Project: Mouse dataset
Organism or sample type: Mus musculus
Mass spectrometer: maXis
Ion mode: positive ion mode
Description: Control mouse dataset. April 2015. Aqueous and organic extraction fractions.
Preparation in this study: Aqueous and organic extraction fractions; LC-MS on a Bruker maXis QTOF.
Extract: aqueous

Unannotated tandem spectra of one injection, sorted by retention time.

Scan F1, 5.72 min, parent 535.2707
148.0031(100) / 159.1159(18) / 208.0619(17) / 319.2418(20) / 337.2506(50) /
395.2539(68) / 413.2646(58) / 462.2659(98) / 463.2664(48) / 484.2440(100) /
500.2147(50) / 502.2571(54) / 518.2224(31) / 520.2659(54)

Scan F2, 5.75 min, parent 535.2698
126.0202(23) / 148.0030(100) / 337.2524(38) / 338.2537(22) / 377.2397(18) /
395.2533(32) / 413.2667(42) / 462.2639(90) / 463.2677(17) / 484.2468(79) /
500.2113(25) / 502.2573(57) / 518.2233(29) / 520.2650(24)

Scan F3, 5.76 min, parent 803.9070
148.0013(19) / 337.2530(62) / 338.2545(27) / 462.2650(100) / 463.2658(24) /
464.2629(36) / 480.2764(25) / 534.2179(21) / 536.2247(22) / 538.2806(53) /
554.2434(41) / 560.2719(30) / 741.3447(24) / 761.3889(20)

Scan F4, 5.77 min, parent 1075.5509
462.2654(23) / 480.2771(18) / 498.2800(16) / 503.2520(16) / 518.2283(19) /
538.2696(32) / 540.2776(28) / 554.2419(23) / 555.2354(23) / 560.2611(100) /
561.2708(30) / 562.2584(27) / 670.8622(17) / 1072.5187(21)

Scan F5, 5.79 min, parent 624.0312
393.9706(3) / 413.9746(2) / 415.9709(2) / 455.9837(3) / 457.9849(1) /
475.9921(2) / 477.9880(5) / 540.0056(11) / 541.0076(1) / 558.0138(4) /
622.0289(100) / 624.0302(3)

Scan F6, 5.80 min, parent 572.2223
185.0637(13) / 423.1105(12) / 514.1761(12) / 516.1839(100) / 517.1901(37) /
518.1963(21) / 534.1976(55) / 535.2032(18) / 536.1985(16) / 552.2086(29) /
553.2235(18) / 554.2459(71) / 555.2487(20) / 570.2240(18)

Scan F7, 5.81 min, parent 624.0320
331.9547(2) / 351.9601(1) / 393.9685(4) / 413.9766(2) / 415.9747(2) /
455.9863(3) / 475.9901(3) / 477.9890(5) / 478.9851(1) / 540.0052(12) /
541.0063(1) / 558.0156(4) / 622.0286(100) / 624.0322(2)

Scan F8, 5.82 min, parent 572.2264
462.2612(17) / 506.2256(19) / 514.1713(16) / 516.1909(67) / 517.1806(36) /
534.1954(65) / 535.1951(26) / 538.1993(25) / 552.2028(22) / 554.2410(100) /
555.2510(33) / 556.2529(16) / 562.7494(19) / 570.2131(35)

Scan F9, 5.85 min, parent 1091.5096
185.0902(22) / 520.1779(17) / 554.2524(19) / 560.2435(18) / 560.2759(18) /
561.2528(22) / 947.5299(17) / 963.0679(17) / 992.2836(17) / 1037.4994(18) /
1060.4419(18) / 1088.4883(17) / 1088.5270(22) / 1091.5123(100)

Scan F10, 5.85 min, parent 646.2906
129.1020(6) / 136.0733(7) / 407.2071(5) / 552.2181(5) / 554.2441(100) /
555.2473(40) / 556.2473(18) / 558.2376(6) / 570.2256(5) / 572.2568(10) /
611.2322(8) / 622.7307(6) / 644.0045(16) / 644.3403(5)

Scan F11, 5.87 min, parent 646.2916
243.1333(5) / 327.1850(6) / 440.7550(5) / 460.2612(5) / 462.2656(8) /
536.2367(7) / 537.2321(8) / 554.2424(100) / 555.2465(28) / 556.2437(12) /
561.2698(5) / 572.2504(17) / 573.2609(8) / 644.0114(10)

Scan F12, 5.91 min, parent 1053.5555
462.2527(33) / 480.2760(30) / 500.2141(25) / 501.2168(18) / 520.2687(19) /
538.2735(100) / 554.2495(27) / 560.2558(25) / 609.7079(20) / 685.2121(19) /
810.3632(27) / 848.2074(20) / 979.4758(21) / 1031.1117(19)

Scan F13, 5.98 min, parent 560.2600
208.0110(14) / 224.0113(15) / 242.0050(12) / 337.2527(15) / 349.1635(13) /
504.2167(12) / 506.2313(21) / 520.2538(16) / 524.2434(22) / 525.2634(14) /
536.2368(13) / 554.2395(17) / 558.2429(28) / 560.2581(100)

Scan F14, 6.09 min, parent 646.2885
126.0925(10) / 198.1308(10) / 215.1439(12) / 385.2110(12) / 458.1120(10) /
482.7354(10) / 554.2451(100) / 555.2441(43) / 556.2448(16) / 557.2511(11) /
572.2546(12) / 573.2470(12) / 584.1714(13) / 644.0106(26)

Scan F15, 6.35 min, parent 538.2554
148.0028(40) / 150.0082(7) / 233.0620(8) / 233.1889(44) / 395.2552(15) /
484.2439(24) / 485.2434(10) / 502.2464(17) / 503.2245(7) / 520.2374(36) /
521.2555(10) / 529.2378(7) / 536.2266(27) / 538.2487(100)

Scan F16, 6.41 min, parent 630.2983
124.0781(15) / 233.0691(20) / 292.0842(14) / 441.0601(15) / 536.2325(16) /
538.2509(100) / 539.2624(33) / 540.2551(20) / 541.8480(14) / 542.2578(19) /
554.2340(24) / 556.2605(65) / 558.2441(17) / 560.2924(18)

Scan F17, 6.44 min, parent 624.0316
289.9417(1) / 331.9525(1) / 393.9710(2) / 413.9755(2) / 415.9698(2) /
455.9864(2) / 457.9816(1) / 475.9929(4) / 477.9883(5) / 540.0050(13) /
541.0119(2) / 558.0170(4) / 622.0292(100) / 624.0324(3)

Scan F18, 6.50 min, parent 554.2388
174.0115(6) / 393.9788(7) / 457.3192(6) / 475.3334(7) / 503.2357(7) /
518.2010(16) / 519.2077(6) / 520.2411(10) / 536.2242(10) / 536.2367(6) /
538.2464(11) / 539.2413(7) / 540.2477(9) / 554.2437(100)

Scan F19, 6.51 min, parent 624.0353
269.9370(1) / 331.9527(1) / 351.9597(1) / 393.9700(2) / 413.9756(3) /
415.9728(2) / 455.9847(3) / 475.9931(3) / 477.9889(5) / 540.0047(13) /
541.0071(2) / 558.0159(5) / 622.0284(100) / 624.0294(3)

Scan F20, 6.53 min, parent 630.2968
124.0803(10) / 171.1097(6) / 191.1791(10) / 479.1135(7) / 520.2376(6) /
536.2267(7) / 538.2510(100) / 539.2499(32) / 540.2479(11) / 556.2630(12) /
557.2698(8) / 558.2886(8) / 571.2795(7) / 605.2245(9)

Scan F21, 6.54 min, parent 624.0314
269.9342(1) / 331.9504(2) / 351.9598(2) / 393.9703(3) / 413.9784(2) /
415.9688(2) / 455.9851(2) / 475.9908(3) / 477.9888(5) / 540.0056(14) /
541.0091(1) / 558.0188(5) / 622.0284(100) / 624.0302(3)

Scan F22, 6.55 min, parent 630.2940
159.9747(8) / 177.1169(8) / 214.7586(8) / 243.1395(8) / 394.1524(8) /
453.2346(8) / 538.2505(100) / 539.2479(32) / 540.2577(21) / 542.2365(13) /
556.2593(24) / 557.2508(9) / 558.2666(10) / 611.1532(8)

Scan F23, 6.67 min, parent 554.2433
120.0810(10) / 141.9890(7) / 187.1462(7) / 329.1572(7) / 349.2863(7) /
435.5309(7) / 457.3412(7) / 500.2021(8) / 518.2145(8) / 518.2271(7) /
518.2446(8) / 536.2345(13) / 538.2441(7) / 554.2426(100)

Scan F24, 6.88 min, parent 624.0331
289.9414(2) / 331.9529(2) / 393.9688(5) / 413.9751(3) / 415.9720(1) /
455.9862(3) / 457.9826(1) / 475.9937(4) / 477.9880(6) / 540.0056(14) /
541.0076(2) / 558.0145(5) / 622.0295(100) / 624.0338(3)

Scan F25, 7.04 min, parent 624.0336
269.9347(1) / 331.9536(3) / 351.9601(1) / 393.9728(3) / 413.9758(2) /
415.9725(3) / 455.9861(3) / 475.9937(3) / 477.9889(4) / 540.0063(14) /
541.0052(2) / 558.0150(4) / 622.0287(100) / 624.0319(2)

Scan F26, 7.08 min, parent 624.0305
289.9423(1) / 331.9559(2) / 393.9679(3) / 413.9738(2) / 415.9727(1) /
455.9878(3) / 475.9927(2) / 477.9877(4) / 540.0048(11) / 541.0049(2) /
558.0125(4) / 622.0291(100) / 624.0308(3)

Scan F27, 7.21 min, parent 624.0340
331.9535(3) / 333.9465(1) / 351.9610(2) / 393.9692(3) / 413.9778(2) /
415.9722(2) / 455.9882(4) / 475.9911(5) / 477.9889(6) / 540.0050(13) /
541.0073(2) / 558.0142(4) / 622.0287(100) / 624.0352(2)

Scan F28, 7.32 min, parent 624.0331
289.9435(1) / 331.9528(2) / 351.9557(1) / 393.9714(3) / 413.9771(2) /
415.9718(2) / 455.9863(2) / 475.9938(3) / 477.9886(5) / 540.0059(11) /
541.0054(2) / 558.0175(6) / 622.0290(100) / 624.0335(3)

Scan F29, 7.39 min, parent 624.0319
331.9528(2) / 351.9600(3) / 393.9672(3) / 413.9757(2) / 415.9708(2) /
455.9867(3) / 457.9819(1) / 475.9919(4) / 477.9886(6) / 540.0053(12) /
541.0068(2) / 558.0153(4) / 622.0291(100) / 624.0342(4)

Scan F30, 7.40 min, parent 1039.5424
129.1012(16) / 141.0211(19) / 145.0471(30) / 147.0652(20) / 203.1758(20) /
405.3503(25) / 406.3496(15) / 423.3606(100) / 424.3646(49) / 441.3739(13) /
567.4028(32) / 568.4232(16) / 581.3901(14) / 585.3982(14)

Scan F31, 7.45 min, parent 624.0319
331.9521(2) / 351.9604(2) / 353.9540(1) / 393.9698(3) / 413.9760(2) /
415.9700(3) / 455.9865(3) / 475.9913(3) / 477.9894(5) / 540.0043(13) /
541.0061(3) / 558.0176(4) / 622.0285(100) / 624.0344(2)

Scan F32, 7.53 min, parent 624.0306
289.9442(2) / 331.9557(2) / 393.9698(3) / 413.9755(2) / 415.9718(2) /
455.9872(2) / 457.9817(1) / 475.9916(4) / 477.9873(6) / 540.0045(14) /
541.0081(2) / 558.0171(5) / 622.0290(100) / 624.0308(3)

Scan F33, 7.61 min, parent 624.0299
289.9421(2) / 331.9530(2) / 353.9542(1) / 393.9693(3) / 413.9772(3) /
415.9711(2) / 455.9872(2) / 475.9949(3) / 477.9871(6) / 540.0053(13) /
541.0060(3) / 558.0172(6) / 622.0286(100) / 624.0333(2)

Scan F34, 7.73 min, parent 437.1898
128.9805(8) / 149.1245(7) / 163.1189(8) / 175.9121(7) / 176.9642(7) /
187.0209(7) / 241.1110(12) / 262.9962(7) / 275.9459(7) / 297.9670(7) /
319.9606(7) / 353.2037(10) / 385.4334(7) / 437.1935(100)

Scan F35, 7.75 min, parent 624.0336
289.9411(1) / 331.9534(2) / 393.9697(3) / 413.9731(3) / 415.9725(2) /
455.9882(3) / 457.9821(1) / 475.9931(3) / 477.9887(4) / 540.0053(14) /
541.0059(2) / 558.0143(6) / 622.0287(100) / 624.0318(3)

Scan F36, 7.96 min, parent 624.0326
289.9416(1) / 331.9514(2) / 393.9704(3) / 413.9755(2) / 415.9705(2) /
455.9874(3) / 475.9885(4) / 477.9886(6) / 540.0051(14) / 541.0102(2) /
558.0162(5) / 559.0151(1) / 622.0289(100) / 624.0335(2)

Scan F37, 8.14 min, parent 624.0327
269.9363(1) / 289.9426(1) / 331.9547(2) / 393.9707(4) / 413.9759(2) /
415.9708(2) / 455.9848(2) / 475.9931(2) / 477.9887(4) / 540.0048(12) /
541.0107(2) / 558.0151(4) / 622.0289(100) / 624.0351(3)

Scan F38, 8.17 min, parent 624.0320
289.9407(1) / 331.9530(2) / 351.9597(1) / 393.9692(3) / 395.9647(1) /
413.9772(2) / 415.9714(3) / 455.9838(2) / 475.9933(3) / 477.9874(7) /
540.0050(13) / 558.0155(5) / 622.0289(100) / 624.0340(3)

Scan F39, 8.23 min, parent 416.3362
119.0888(18) / 146.0604(12) / 149.1294(12) / 159.1175(18) / 161.1272(11) /
170.0101(15) / 204.1171(18) / 215.0971(14) / 269.1742(13) / 282.9859(15) /
338.1875(13) / 339.2458(15) / 414.3702(13) / 416.3348(100)

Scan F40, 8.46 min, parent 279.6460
104.1066(39) / 112.9906(47) / 118.9207(33) / 124.9997(35) / 136.9297(38) /
154.9416(22) / 162.9462(40) / 166.0611(18) / 172.9557(14) / 180.9555(17) /
184.0719(100) / 192.9549(18) / 198.9679(20) / 210.9705(24)

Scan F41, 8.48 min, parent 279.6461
104.1066(41) / 112.9909(34) / 118.9201(34) / 124.9972(36) / 136.9307(52) /
154.9418(19) / 162.9482(37) / 166.0632(13) / 180.9561(21) / 184.0728(100) /
192.9573(41) / 198.9672(12) / 210.9673(25) / 228.9782(17)

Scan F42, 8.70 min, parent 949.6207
104.1063(17) / 138.0634(2) / 184.0724(24) / 185.0764(3) / 460.2584(2) /
478.3338(8) / 479.3305(3) / 496.3381(100) / 497.3422(31) / 498.3502(6) /
518.3251(5) / 526.4032(2) / 741.7319(2) / 752.3336(2)

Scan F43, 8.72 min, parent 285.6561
104.1057(42) / 112.9909(24) / 118.9212(19) / 125.0014(13) / 130.0218(10) /
131.0006(10) / 136.9303(100) / 154.9401(29) / 162.9473(33) / 180.9575(14) /
184.0731(91) / 192.9554(43) / 210.9660(27) / 228.9781(18)

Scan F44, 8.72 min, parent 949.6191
104.1063(16) / 184.0724(23) / 185.0770(5) / 233.0886(3) / 271.1700(4) /
387.1589(4) / 459.2454(6) / 478.3298(4) / 479.3300(5) / 496.3372(100) /
497.3429(39) / 498.3489(4) / 518.3207(10) / 519.2984(4)

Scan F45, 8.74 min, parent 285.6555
104.1075(27) / 112.9895(32) / 118.9183(33) / 124.9969(24) / 136.9303(100) /
154.9392(26) / 162.9458(56) / 172.9535(22) / 180.9565(15) / 184.0712(86) /
192.9543(27) / 198.9664(23) / 236.9792(14) / 240.0339(14)

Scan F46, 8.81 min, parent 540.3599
104.1071(37) / 110.0698(13) / 136.9285(13) / 146.9832(14) / 184.0714(100) /
246.0532(12) / 264.0577(14) / 339.2895(23) / 417.2086(14) / 479.1920(14) /
483.2457(27) / 485.2688(14) / 490.3526(15) / 540.3598(44)

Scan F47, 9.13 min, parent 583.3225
98.9832(21) / 123.1145(13) / 155.0096(100) / 173.0204(13) / 184.0745(32) /
210.9643(15) / 225.0163(12) / 243.0275(14) / 267.2616(33) / 268.2647(16) /
317.0615(16) / 341.3039(68) / 342.3031(21) / 421.2711(13)

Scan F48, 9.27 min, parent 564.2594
192.9540(18) / 252.0106(16) / 285.9969(17) / 341.3055(17) / 344.1009(19) /
421.2021(16) / 459.2159(83) / 459.7157(18) / 460.2187(39) / 468.2184(67) /
477.2258(100) / 478.2275(27) / 495.2370(47) / 534.2430(23)

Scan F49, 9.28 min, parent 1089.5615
184.0719(25) / 341.3060(100) / 354.2978(24) / 421.2731(36) / 508.2960(27) /
548.2934(28) / 897.4874(68) / 898.5028(28) / 915.4987(49) / 916.4969(26) /
984.5241(33) / 1002.5349(36) / 1022.4766(25) / 1089.5619(28)

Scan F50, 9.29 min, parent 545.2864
146.9801(43) / 184.0732(34) / 192.9535(12) / 195.0025(13) / 207.9972(16) /
341.3024(100) / 342.3066(26) / 459.2147(27) / 461.2635(45) / 477.2266(62) /
478.2264(17) / 487.2777(37) / 495.2333(26) / 534.2480(14)

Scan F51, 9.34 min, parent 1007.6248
184.0730(13) / 216.0618(7) / 310.3073(6) / 341.3036(100) / 342.3055(25) /
343.3102(4) / 421.2693(14) / 464.3101(30) / 465.3164(9) / 482.3221(99) /
483.3247(27) / 484.3289(9) / 524.3683(13) / 526.3028(8)

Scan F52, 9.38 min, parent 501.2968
120.9660(12) / 136.9308(15) / 195.0018(12) / 210.9646(17) / 290.9319(18) /
308.9452(21) / 341.3039(52) / 364.9681(15) / 443.2533(15) / 459.2165(16) /
461.2615(100) / 462.2700(10) / 477.2304(30) / 478.2286(13)

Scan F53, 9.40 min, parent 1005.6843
104.1068(9) / 184.0729(16) / 341.3030(7) / 342.3076(1) / 464.3146(2) /
482.3229(7) / 483.3288(2) / 506.3600(4) / 507.3623(1) / 524.3701(100) /
525.3740(28) / 526.2944(1) / 526.3754(6) / 1001.5898(2)

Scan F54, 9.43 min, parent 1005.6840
104.1068(8) / 184.0729(18) / 185.0752(2) / 258.1108(1) / 341.3035(10) /
342.3053(2) / 464.3089(3) / 482.3224(8) / 483.3272(4) / 506.3580(5) /
507.3628(1) / 524.3696(100) / 525.3737(32) / 526.3754(5)

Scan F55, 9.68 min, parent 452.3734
136.9296(14) / 144.1029(15) / 173.0126(12) / 184.0699(20) / 214.9336(9) /
278.1687(9) / 317.1782(13) / 327.6820(10) / 333.1476(17) / 335.1890(11) /
341.3092(11) / 402.2062(11) / 415.0598(10) / 452.3719(100)

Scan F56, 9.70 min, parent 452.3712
85.0316(14) / 151.1071(20) / 156.9733(17) / 184.0708(16) / 213.1197(15) /
270.0011(17) / 297.2049(19) / 313.2727(19) / 317.1779(36) / 335.1879(21) /
342.1939(17) / 353.2064(15) / 410.7084(14) / 452.3736(100)

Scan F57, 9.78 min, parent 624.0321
331.9544(3) / 351.9586(2) / 393.9709(4) / 395.9641(1) / 413.9781(3) /
415.9716(2) / 455.9838(3) / 475.9909(3) / 477.9886(7) / 540.0054(12) /
541.0092(2) / 558.0175(4) / 622.0289(100) / 624.0325(3)

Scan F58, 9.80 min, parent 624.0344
331.9495(2) / 333.9474(2) / 351.9601(2) / 352.9402(1) / 393.9691(3) /
413.9793(2) / 415.9715(2) / 455.9882(4) / 475.9932(3) / 477.9882(7) /
540.0070(13) / 558.0126(5) / 622.0290(100) / 624.0337(3)

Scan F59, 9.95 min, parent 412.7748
125.0016(23) / 136.9332(13) / 160.0453(13) / 179.9154(13) / 184.0753(17) /
208.0800(15) / 312.1030(14) / 313.2050(24) / 319.1957(58) / 336.9079(16) /
337.2046(100) / 339.2173(13) / 341.2316(17) / 343.2047(21)

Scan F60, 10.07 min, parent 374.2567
95.0830(16) / 112.0276(41) / 112.9896(16) / 131.0007(94) / 149.0108(40) /
161.1335(14) / 197.1167(30) / 223.0464(22) / 243.1432(18) / 319.1947(92) /
320.1972(18) / 337.2031(100) / 338.2066(24) / 355.2156(16)

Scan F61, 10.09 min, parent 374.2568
93.0724(9) / 95.0846(10) / 112.0276(23) / 131.0018(83) / 137.1328(9) /
149.0102(27) / 167.0277(10) / 197.1182(17) / 206.1192(14) / 223.0488(33) /
319.1925(83) / 320.1948(23) / 337.2026(100) / 338.2088(18)

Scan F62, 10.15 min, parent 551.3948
104.1073(14) / 112.0250(8) / 131.0005(29) / 149.0108(9) / 184.0728(100) /
197.1182(37) / 206.1230(20) / 243.1408(13) / 263.2343(9) / 319.1933(35) /
337.2047(45) / 374.2567(76) / 374.7579(42) / 375.2570(13)

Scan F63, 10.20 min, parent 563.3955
130.9994(56) / 149.0134(29) / 209.1183(100) / 243.1407(26) / 245.2247(25) /
263.2357(23) / 319.1922(47) / 337.2031(66) / 343.1948(25) / 374.2558(23) /
386.2537(62) / 386.7593(50) / 387.2581(24) / 412.2042(24)

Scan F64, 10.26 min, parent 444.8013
136.9325(100) / 137.0563(44) / 154.9426(51) / 155.0139(29) / 166.9875(28) /
184.9470(50) / 201.0380(41) / 210.9669(30) / 319.1931(46) / 337.2049(48) /
377.2726(46) / 417.8135(31) / 426.3138(42) / 443.2794(31)

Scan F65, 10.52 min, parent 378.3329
93.0721(13) / 98.9803(10) / 105.0671(15) / 119.0825(10) / 131.0025(13) /
145.1045(10) / 148.9798(11) / 200.1445(11) / 264.2710(11) / 289.2531(12) /
305.1524(10) / 317.1880(20) / 341.1721(16) / 378.3302(100)

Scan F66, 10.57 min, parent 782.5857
124.9999(4) / 146.9799(7) / 184.0723(100) / 185.0749(4) / 576.5082(3) /
577.5176(3) / 578.5070(3) / 597.4827(9) / 599.4950(4) / 641.5835(13) /
642.5797(4) / 721.4667(6) / 723.5001(4) / 780.5559(6)

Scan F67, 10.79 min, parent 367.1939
133.0336(6) / 145.0999(8) / 147.1116(8) / 169.0164(7) / 173.1279(7) /
191.0308(9) / 192.0403(6) / 217.0524(10) / 237.0726(8) / 255.0827(7) /
259.0944(7) / 339.2070(7) / 365.3304(7) / 367.1925(100)

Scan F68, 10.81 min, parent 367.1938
97.9670(16) / 98.9756(5) / 105.0010(8) / 133.0307(6) / 145.0342(5) /
173.1307(7) / 177.0635(5) / 191.0355(7) / 197.0477(5) / 209.0476(6) /
249.0737(7) / 277.1117(6) / 329.2401(5) / 367.1920(100)

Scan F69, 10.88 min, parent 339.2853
133.0329(16) / 142.9993(18) / 151.0434(18) / 153.0205(14) / 166.9952(13) /
168.9840(24) / 170.9913(24) / 180.9994(14) / 188.9983(13) / 190.9992(24) /
199.0236(27) / 319.1934(85) / 320.2008(21) / 337.2041(100)

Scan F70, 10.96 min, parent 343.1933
105.0721(13) / 109.1043(11) / 110.9740(18) / 123.1153(10) / 133.0329(10) /
161.1347(12) / 171.0288(9) / 281.1371(9) / 319.1923(95) / 320.1977(23) /
337.2029(100) / 338.2056(21) / 341.2158(9) / 343.1924(54)

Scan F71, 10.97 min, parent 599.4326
104.1082(4) / 146.9813(4) / 318.6963(3) / 319.1935(86) / 320.1956(16) /
337.2046(100) / 338.2037(22) / 339.2078(4) / 355.2137(10) / 356.2122(6) /
397.3689(6) / 543.3442(21) / 544.3417(3) / 597.4104(4)

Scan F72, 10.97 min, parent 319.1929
88.9105(9) / 95.0870(10) / 97.9652(12) / 107.0847(9) / 123.0143(10) /
124.0138(11) / 147.1180(13) / 168.0377(9) / 183.0333(12) / 187.0402(11) /
199.0660(9) / 206.0180(14) / 317.1756(10) / 319.1921(100)

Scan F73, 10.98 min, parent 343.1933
133.1035(14) / 171.0330(16) / 199.0567(11) / 207.1107(12) / 319.1951(84) /
320.1964(15) / 321.1940(11) / 322.2352(12) / 323.1835(14) / 325.1723(12) /
337.2041(100) / 338.2043(38) / 339.2365(19) / 343.1928(44)

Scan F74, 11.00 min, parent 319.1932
97.9738(13) / 98.9724(13) / 119.9606(11) / 124.0559(11) / 124.9887(13) /
133.0964(13) / 168.0442(12) / 181.1588(11) / 208.0642(13) / 227.0991(11) /
227.1216(11) / 238.1106(11) / 317.1901(14) / 319.1946(100)

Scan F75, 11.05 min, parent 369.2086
137.1379(8) / 140.0275(9) / 147.1142(9) / 154.0349(9) / 158.9961(12) /
172.8217(9) / 233.0915(9) / 235.1013(9) / 265.2800(9) / 266.2696(10) /
319.1532(9) / 363.2715(9) / 367.1906(14) / 369.2118(100)

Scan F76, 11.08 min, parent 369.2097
97.9731(28) / 130.9988(16) / 135.0861(12) / 168.9763(12) / 181.0566(13) /
185.0437(14) / 194.0532(22) / 203.1770(12) / 251.0943(12) / 283.1535(13) /
296.0431(12) / 301.1466(18) / 367.1923(45) / 369.2089(100)

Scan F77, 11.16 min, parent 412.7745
136.9323(22) / 151.0142(15) / 163.0117(24) / 180.9568(17) / 262.2579(14) /
319.1940(60) / 321.2159(30) / 323.2252(30) / 337.2035(100) / 338.2092(43) /
341.2335(26) / 343.1901(19) / 359.2366(15) / 369.2146(40)

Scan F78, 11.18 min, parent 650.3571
186.0730(75) / 204.0867(75) / 261.0261(39) / 264.2683(28) / 279.0369(28) /
282.2767(30) / 366.1415(28) / 367.1916(33) / 369.2111(40) / 467.7892(85) /
468.2905(33) / 559.2863(28) / 569.3377(48) / 650.3569(100)

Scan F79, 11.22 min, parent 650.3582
168.0629(26) / 173.0076(25) / 186.0778(29) / 201.0072(40) / 204.0865(44) /
261.0243(26) / 321.0455(24) / 345.2097(50) / 346.2158(25) / 377.7603(32) /
386.7550(25) / 467.7919(68) / 468.2938(35) / 650.3566(100)

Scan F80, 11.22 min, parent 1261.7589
126.0540(4) / 138.0539(5) / 144.0648(4) / 168.0647(5) / 186.0762(23) /
187.0785(5) / 204.0853(42) / 205.0873(3) / 366.1389(100) / 367.1418(16) /
368.1500(4) / 554.5101(3) / 572.5255(5) / 573.5255(3)

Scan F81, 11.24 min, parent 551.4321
257.2508(24) / 258.2475(20) / 264.2697(20) / 295.1920(43) / 296.1978(28) /
313.2024(100) / 314.2050(22) / 331.2138(59) / 337.2036(24) / 376.3930(19) /
377.3995(20) / 411.3803(58) / 412.3871(19) / 506.3612(44)

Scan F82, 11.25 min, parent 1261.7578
126.0533(3) / 138.0538(6) / 144.0647(6) / 168.0644(6) / 186.0750(35) /
204.0859(40) / 205.0886(6) / 366.1395(100) / 367.1421(15) / 368.1420(3) /
528.1909(3) / 554.5128(3) / 572.5216(10) / 573.5208(4)

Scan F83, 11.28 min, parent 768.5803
120.9683(22) / 146.9804(51) / 184.0735(100) / 195.0025(22) / 341.3061(19) /
563.5350(19) / 585.5258(23) / 627.5319(59) / 628.5371(25) / 629.5576(45) /
709.5096(59) / 710.5233(39) / 766.5575(30) / 768.5840(56)

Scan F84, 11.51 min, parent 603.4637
104.1040(5) / 305.2335(5) / 319.1960(7) / 321.2090(62) / 322.2125(15) /
337.2053(8) / 339.2203(100) / 340.2203(24) / 341.2165(4) / 357.2273(31) /
358.2339(6) / 524.2637(4) / 542.2904(4) / 600.4412(4)

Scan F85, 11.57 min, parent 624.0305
331.9535(2) / 351.9572(1) / 353.9563(1) / 393.9674(3) / 413.9762(2) /
415.9732(3) / 455.9852(3) / 475.9926(3) / 477.9900(4) / 540.0045(11) /
541.0112(3) / 558.0170(4) / 622.0284(100) / 624.0311(3)

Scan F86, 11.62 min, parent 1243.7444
138.0552(6) / 144.0656(6) / 168.0648(6) / 186.0766(21) / 187.0797(5) /
204.0859(64) / 205.0886(7) / 264.2656(5) / 366.1387(100) / 367.1390(18) /
368.1404(5) / 369.3498(3) / 518.4934(4) / 536.4950(15)

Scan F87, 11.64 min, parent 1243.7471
138.0562(7) / 139.0572(4) / 144.0647(11) / 168.0644(6) / 186.0755(26) /
187.0775(7) / 204.0861(57) / 205.0897(7) / 366.1386(100) / 367.1418(17) /
368.1423(4) / 536.5034(7) / 860.6170(5) / 1226.7299(3)

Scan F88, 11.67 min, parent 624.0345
264.2663(1) / 331.9536(2) / 353.9517(1) / 393.9696(3) / 413.9787(2) /
415.9702(2) / 455.9847(2) / 475.9925(3) / 477.9866(6) / 540.0046(13) /
541.0149(2) / 558.0178(3) / 622.0288(100) / 624.0300(3)

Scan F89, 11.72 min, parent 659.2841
119.0076(3) / 120.0869(3) / 126.0570(3) / 184.0748(4) / 185.0123(3) /
215.1292(3) / 221.0455(3) / 236.9480(4) / 274.0937(3) / 325.2332(3) /
339.1801(3) / 391.1603(8) / 572.5407(3) / 659.2847(100)

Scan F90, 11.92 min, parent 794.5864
184.0722(100) / 185.0722(11) / 186.0777(6) / 605.5410(10) / 606.5477(13) /
607.5550(10) / 613.4698(12) / 650.5042(6) / 652.5295(6) / 653.5421(6) /
655.6018(7) / 736.5209(10) / 737.4871(8) / 794.5978(8)

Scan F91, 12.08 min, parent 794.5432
146.9832(11) / 184.0725(100) / 185.0772(9) / 606.5552(11) / 611.4626(31) /
612.4730(12) / 613.4706(9) / 653.5395(7) / 735.4477(21) / 735.5217(17) /
736.4631(12) / 736.5247(8) / 737.4861(8) / 794.5386(13)
